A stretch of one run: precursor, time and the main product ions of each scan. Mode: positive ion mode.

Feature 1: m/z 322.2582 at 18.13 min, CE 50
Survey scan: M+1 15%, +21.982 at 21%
104.3898 957
61.6098 807
61.2993 843
57.1846 950
53.7458 999

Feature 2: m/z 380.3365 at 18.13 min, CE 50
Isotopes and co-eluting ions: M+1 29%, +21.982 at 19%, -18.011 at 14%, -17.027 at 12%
319.8206 912
214.8915 999
145.0391 888

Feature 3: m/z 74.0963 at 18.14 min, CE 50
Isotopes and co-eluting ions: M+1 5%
74.0964 999
46.0651 99

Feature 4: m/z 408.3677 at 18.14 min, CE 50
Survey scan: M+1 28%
213.1376 861
71.0190 993
55.5819 926
52.1045 999
51.6642 906

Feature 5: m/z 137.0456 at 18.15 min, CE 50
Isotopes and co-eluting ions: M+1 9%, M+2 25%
137.0460 999
114.8476 131
99.9249 140
90.0216 134
55.8956 143

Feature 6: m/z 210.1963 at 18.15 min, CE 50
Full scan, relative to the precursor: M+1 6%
163.8824 965
86.0294 999
53.1272 922

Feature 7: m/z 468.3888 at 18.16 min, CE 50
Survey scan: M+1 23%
200.9375 690
181.6006 771
152.5685 596
121.2601 764
89.0600 999
80.9815 594
79.5400 674
53.6284 677

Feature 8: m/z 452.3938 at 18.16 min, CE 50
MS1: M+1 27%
377.1559 950
364.7301 962
166.1819 999
134.0545 833
91.0570 768

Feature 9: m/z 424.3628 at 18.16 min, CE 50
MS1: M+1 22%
238.0185 999
198.7694 729
189.9254 872
131.8577 718
63.0816 758

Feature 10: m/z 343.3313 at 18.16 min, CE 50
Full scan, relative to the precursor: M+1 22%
313.5832 907
85.7342 905
67.1953 999

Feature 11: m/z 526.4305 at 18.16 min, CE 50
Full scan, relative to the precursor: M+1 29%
483.5636 999
208.1321 841
141.4146 700
132.3858 833
83.4307 689

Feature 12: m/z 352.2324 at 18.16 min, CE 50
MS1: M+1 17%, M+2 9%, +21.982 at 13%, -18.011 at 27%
287.6448 999
197.0583 972
190.1188 926
122.5901 817
91.9277 824
68.2148 904
52.5376 916

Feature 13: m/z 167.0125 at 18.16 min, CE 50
92.5901 955
90.4067 933
84.9599 999
75.2911 778
49.6158 828

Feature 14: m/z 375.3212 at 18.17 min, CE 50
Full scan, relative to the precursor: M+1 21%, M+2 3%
126.7014 820
67.6023 787
63.4290 999
51.5281 711

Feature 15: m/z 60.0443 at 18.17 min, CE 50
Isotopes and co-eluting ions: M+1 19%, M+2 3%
60.0443 999
53.9966 8
43.0178 359
42.0338 19

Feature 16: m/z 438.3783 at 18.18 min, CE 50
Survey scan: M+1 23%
422.7339 817
357.0057 759
96.1294 936
89.0594 999
59.0514 877

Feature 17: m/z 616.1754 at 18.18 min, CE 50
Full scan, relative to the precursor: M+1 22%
616.1750 999
579.3315 305
557.1617 557
507.1322 221
498.1508 754
497.1432 379
356.8134 216
317.9945 207
314.1616 195
294.1342 198
123.1212 231
118.0170 203

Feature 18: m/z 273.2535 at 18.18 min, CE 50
197.0655 572
180.0812 999
167.0717 687

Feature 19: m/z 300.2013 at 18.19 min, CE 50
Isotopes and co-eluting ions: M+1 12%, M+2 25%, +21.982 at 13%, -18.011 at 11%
181.5508 807
165.9716 999
144.8011 800
127.2050 759
82.6045 776

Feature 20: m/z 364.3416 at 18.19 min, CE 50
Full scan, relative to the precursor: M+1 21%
197.0654 985
153.1399 962
112.4608 999
111.2666 969

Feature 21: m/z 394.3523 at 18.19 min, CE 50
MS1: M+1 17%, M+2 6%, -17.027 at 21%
323.2562 999
162.2263 471
154.0513 495
73.2181 507
62.2592 470
55.0119 522

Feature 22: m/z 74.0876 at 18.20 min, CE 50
46.0650 999

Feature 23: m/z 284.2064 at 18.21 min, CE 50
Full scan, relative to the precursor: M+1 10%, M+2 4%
103.1846 999
71.6700 986
63.7148 954
58.7113 973
58.0457 925
51.7735 898
50.0860 935

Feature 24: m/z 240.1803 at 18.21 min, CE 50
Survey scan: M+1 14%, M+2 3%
236.0181 999
169.0536 839
126.4144 877
62.9165 842

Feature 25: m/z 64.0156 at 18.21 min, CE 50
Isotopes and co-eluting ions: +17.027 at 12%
60.5890 999
59.4646 902
48.6110 952
47.4953 990

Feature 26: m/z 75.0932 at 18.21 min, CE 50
65.7557 206
62.0087 243
60.6564 195
47.0684 738
46.0651 999

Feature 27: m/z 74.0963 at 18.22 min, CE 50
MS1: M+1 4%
74.0964 999
46.0651 102

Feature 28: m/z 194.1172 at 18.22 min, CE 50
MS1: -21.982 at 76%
194.1179 659
135.0442 999
93.1199 252
58.0652 461

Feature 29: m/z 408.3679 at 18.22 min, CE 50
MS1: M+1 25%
257.5772 999
94.0052 919

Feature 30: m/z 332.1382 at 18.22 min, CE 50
240.2685 224
91.0541 999
58.0650 385

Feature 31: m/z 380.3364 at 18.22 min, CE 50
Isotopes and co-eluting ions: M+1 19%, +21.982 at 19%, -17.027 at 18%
231.9502 847
164.6748 999
142.3103 901
87.7526 861

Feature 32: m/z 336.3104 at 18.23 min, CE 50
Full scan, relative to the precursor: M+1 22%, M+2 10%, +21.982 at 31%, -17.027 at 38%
227.6648 821
164.0697 939
133.5676 876
112.4098 999
78.0645 912
75.1970 865
67.9022 790

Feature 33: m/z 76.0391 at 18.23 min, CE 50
76.0393 999

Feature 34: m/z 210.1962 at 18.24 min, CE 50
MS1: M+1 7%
139.1236 890
84.8801 877
61.1773 893
54.6885 999

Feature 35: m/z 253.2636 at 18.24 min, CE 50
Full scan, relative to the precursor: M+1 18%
253.2642 999
253.1876 219

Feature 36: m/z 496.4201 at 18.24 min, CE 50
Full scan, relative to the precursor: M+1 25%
378.1849 906
263.3940 894
89.0596 999
68.7500 927
61.3121 953

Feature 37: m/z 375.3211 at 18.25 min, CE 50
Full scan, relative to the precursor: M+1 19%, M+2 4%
306.6228 894
292.3301 839
218.7707 859
147.7223 861
95.2503 770
60.8201 999

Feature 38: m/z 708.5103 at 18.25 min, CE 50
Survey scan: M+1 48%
607.3909 399
551.3269 958
495.2674 999
439.2010 625
408.6953 91
383.1423 576
327.0781 823
275.3234 94
264.2778 100
251.0451 128
153.0694 108

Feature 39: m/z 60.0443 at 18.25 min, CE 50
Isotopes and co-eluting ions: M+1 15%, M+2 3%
60.0443 999
43.0178 373
42.0339 11

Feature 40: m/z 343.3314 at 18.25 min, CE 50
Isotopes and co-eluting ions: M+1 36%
234.9855 777
124.1044 999
111.9475 759
95.0843 754
74.9497 951

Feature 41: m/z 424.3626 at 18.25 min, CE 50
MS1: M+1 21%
287.7716 999
108.1527 745
104.1187 797
69.6885 859

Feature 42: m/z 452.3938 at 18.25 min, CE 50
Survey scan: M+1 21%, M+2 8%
395.3647 817
361.6393 771
361.5728 898
309.6105 999
308.2512 743
176.3134 801
168.6295 802
60.9756 787

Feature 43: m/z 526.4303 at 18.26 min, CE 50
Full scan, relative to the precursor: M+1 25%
246.1374 856
207.8850 751
89.0599 999
83.0683 813

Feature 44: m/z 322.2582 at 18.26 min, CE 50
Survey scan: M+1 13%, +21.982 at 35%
233.9465 999
113.3540 797
76.6298 922
74.3322 982
72.2151 871

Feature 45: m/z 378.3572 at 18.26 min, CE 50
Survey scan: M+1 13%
254.8519 974
251.6237 999
201.3395 962
155.4099 932
127.2941 784
112.0440 812
83.7029 937
67.9148 952
56.2675 863

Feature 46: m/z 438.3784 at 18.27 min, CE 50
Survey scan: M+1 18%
320.9886 692
276.6949 770
266.3573 777
249.4434 718
155.2431 710
89.0601 999
79.3129 692

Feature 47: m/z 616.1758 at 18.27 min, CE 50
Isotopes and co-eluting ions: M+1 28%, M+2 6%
616.1744 999
577.9072 234
557.1691 539
550.6926 193
513.4796 183
498.1500 855
497.1431 471

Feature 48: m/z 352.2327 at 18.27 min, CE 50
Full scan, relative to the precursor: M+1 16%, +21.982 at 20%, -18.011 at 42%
295.3676 815
163.4810 809
141.4041 798
103.6492 829
81.5407 999
78.6833 789
60.3474 772
53.6462 868

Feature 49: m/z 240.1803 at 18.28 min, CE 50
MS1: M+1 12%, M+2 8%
201.9043 847
118.1816 999
75.6615 857

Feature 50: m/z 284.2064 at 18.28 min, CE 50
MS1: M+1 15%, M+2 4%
211.8472 830
155.0311 854
110.3330 919
102.8056 881
95.3882 999
93.6458 913
92.4305 874
63.0858 801

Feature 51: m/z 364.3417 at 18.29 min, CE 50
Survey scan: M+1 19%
248.7427 791
179.7204 763
109.4836 999
77.8981 789
76.7298 777
73.4466 979
70.6869 738

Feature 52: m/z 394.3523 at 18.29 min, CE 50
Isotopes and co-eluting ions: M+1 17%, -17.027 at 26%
294.5448 995
264.3862 974
195.4970 889
94.5725 999
74.9443 981
63.4539 970
62.6240 810

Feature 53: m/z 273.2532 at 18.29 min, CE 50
264.3086 542
189.1743 665
180.0807 838
167.0741 999
133.0080 619

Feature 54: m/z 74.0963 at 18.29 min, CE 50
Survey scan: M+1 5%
74.0963 999
46.0650 116

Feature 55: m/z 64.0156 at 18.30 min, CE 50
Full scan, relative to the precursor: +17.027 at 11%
60.6732 999
55.1281 794
48.7856 771

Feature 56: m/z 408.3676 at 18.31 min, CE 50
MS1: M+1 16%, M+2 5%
370.8015 755
360.3182 999
207.3168 789
190.3461 778
169.0827 728
142.2238 763
138.5315 918
131.5021 856
110.4053 808

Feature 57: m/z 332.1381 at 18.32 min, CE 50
240.2682 242
91.0540 999
58.0650 352

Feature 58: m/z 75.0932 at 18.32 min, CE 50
62.9391 230
59.0981 226
52.3816 243
47.0684 932
46.0649 999
45.0401 211
41.0862 208

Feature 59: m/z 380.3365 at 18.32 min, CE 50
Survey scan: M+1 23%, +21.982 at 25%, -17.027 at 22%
135.7644 831
108.1909 980
97.0046 997
90.8519 817
83.0277 999
81.6763 808
69.9199 842
63.1657 864
51.3558 866

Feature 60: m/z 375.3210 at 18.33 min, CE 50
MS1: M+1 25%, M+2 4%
128.2248 940
86.7657 861
69.7733 999
53.7364 744
50.0794 827

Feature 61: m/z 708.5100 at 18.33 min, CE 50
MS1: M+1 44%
607.3904 480
551.3293 794
495.2662 999
439.2020 590
383.1408 573
327.0781 780
289.7041 78
251.0474 126
216.8270 80
154.0843 76

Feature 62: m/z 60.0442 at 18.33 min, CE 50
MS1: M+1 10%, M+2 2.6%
60.0443 999
43.0177 374
42.0337 12

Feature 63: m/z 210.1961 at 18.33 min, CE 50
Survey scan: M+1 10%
190.1470 936
153.5289 976
132.4922 874
96.8734 892
67.0139 999
50.4502 952

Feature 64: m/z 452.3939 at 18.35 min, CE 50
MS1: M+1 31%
436.4772 578
216.8683 490
210.0284 478
179.9575 474
91.0196 479
89.0593 999

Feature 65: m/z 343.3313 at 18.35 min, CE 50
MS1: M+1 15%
106.2136 999
103.9895 987
80.1959 866
56.5065 894
56.3629 867

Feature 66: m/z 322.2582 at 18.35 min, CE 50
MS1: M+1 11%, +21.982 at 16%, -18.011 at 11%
248.3971 864
228.4144 999
110.6783 794
84.0955 954
78.6755 796

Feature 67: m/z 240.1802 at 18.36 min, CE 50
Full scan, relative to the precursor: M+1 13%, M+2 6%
225.9032 973
217.0942 905
149.9607 980
93.0369 999

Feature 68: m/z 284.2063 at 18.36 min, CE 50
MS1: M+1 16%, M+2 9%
139.4119 852
100.6984 977
67.9056 999

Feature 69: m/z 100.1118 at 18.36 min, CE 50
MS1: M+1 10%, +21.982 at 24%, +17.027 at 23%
100.1118 999
55.0542 236

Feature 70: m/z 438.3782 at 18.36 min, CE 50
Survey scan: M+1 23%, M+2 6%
222.8880 665
157.5030 720
89.0594 999
71.2981 649
59.2552 676
56.7869 780
53.4339 620

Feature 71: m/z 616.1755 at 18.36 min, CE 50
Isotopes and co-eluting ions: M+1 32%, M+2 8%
616.1752 999
557.1600 764
498.1451 786
497.1417 435
216.1875 151
94.0188 176

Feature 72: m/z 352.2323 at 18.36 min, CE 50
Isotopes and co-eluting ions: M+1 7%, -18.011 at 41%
301.8198 999
281.8820 899
137.1651 809
55.9229 923
54.0710 884
52.9946 933

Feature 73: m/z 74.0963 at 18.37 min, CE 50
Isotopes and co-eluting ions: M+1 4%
74.0963 999
46.0650 107

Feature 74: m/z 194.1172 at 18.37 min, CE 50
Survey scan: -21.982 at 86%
194.1178 619
182.0468 203
172.8906 214
135.0437 999
58.0653 335

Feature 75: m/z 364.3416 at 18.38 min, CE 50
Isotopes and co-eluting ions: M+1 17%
277.3316 945
160.7704 919
137.5622 999
78.0310 890
57.1994 825
56.3482 897

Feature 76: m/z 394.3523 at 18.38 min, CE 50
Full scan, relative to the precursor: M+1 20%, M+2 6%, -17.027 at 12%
323.2575 942
249.4145 920
205.7222 816
195.0233 999
95.4355 870
77.3603 954

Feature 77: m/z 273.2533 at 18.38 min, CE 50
181.0897 446
180.0816 999
167.0728 883
150.0129 443
83.9567 456

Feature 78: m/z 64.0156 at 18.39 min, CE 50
61.5999 999
61.2589 962
50.1776 878

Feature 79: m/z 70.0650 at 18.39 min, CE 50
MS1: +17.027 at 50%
70.0654 999
58.1307 235

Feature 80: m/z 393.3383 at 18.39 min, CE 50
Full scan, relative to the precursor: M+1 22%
353.0542 347
322.2519 999
251.1634 614
206.8346 305

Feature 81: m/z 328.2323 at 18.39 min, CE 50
308.4998 846
162.4275 999
118.2697 770
70.2898 869
58.6363 889

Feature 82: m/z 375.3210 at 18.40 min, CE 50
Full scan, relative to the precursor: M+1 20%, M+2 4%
62.7900 999
58.5146 770

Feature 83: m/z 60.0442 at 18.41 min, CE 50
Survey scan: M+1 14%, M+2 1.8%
60.0443 999
43.0178 381
42.0338 15

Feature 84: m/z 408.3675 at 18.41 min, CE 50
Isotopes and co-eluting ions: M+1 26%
177.9967 944
89.0599 999
52.9237 888
52.0020 978

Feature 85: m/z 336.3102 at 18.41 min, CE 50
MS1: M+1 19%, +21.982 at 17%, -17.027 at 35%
193.3154 893
142.6402 944
141.5365 998
117.1246 735
90.9130 999
63.8597 816
60.1128 793
59.8507 773
55.3959 888

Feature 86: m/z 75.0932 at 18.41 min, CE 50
66.4804 291
57.7148 248
56.5150 312
48.5257 263
47.0683 999
46.0650 917
44.7912 249

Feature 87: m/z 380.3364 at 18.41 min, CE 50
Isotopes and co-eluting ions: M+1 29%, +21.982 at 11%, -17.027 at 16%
313.5808 948
229.7967 963
131.8574 999
59.7469 926

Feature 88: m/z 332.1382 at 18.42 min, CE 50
240.2685 230
91.0541 999
58.0650 400

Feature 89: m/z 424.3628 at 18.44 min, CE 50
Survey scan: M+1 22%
282.5023 797
157.6621 853
157.1617 740
89.0598 999
77.7279 799
60.5645 768
51.4066 747

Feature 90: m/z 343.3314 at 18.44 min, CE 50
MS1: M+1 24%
219.7362 999
166.9366 879
72.9185 913
65.5719 989
51.5086 872

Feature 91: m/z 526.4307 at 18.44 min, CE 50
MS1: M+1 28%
145.0556 719
96.1039 645
89.0600 999
80.0328 614

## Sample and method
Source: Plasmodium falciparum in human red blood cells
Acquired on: Thermo Orbitrap Exploris 240
Strain: PfD7-GFP
Material: red blood cells
Health: infected
Time: 8 h
Treatment: vehicle (DMSO)
This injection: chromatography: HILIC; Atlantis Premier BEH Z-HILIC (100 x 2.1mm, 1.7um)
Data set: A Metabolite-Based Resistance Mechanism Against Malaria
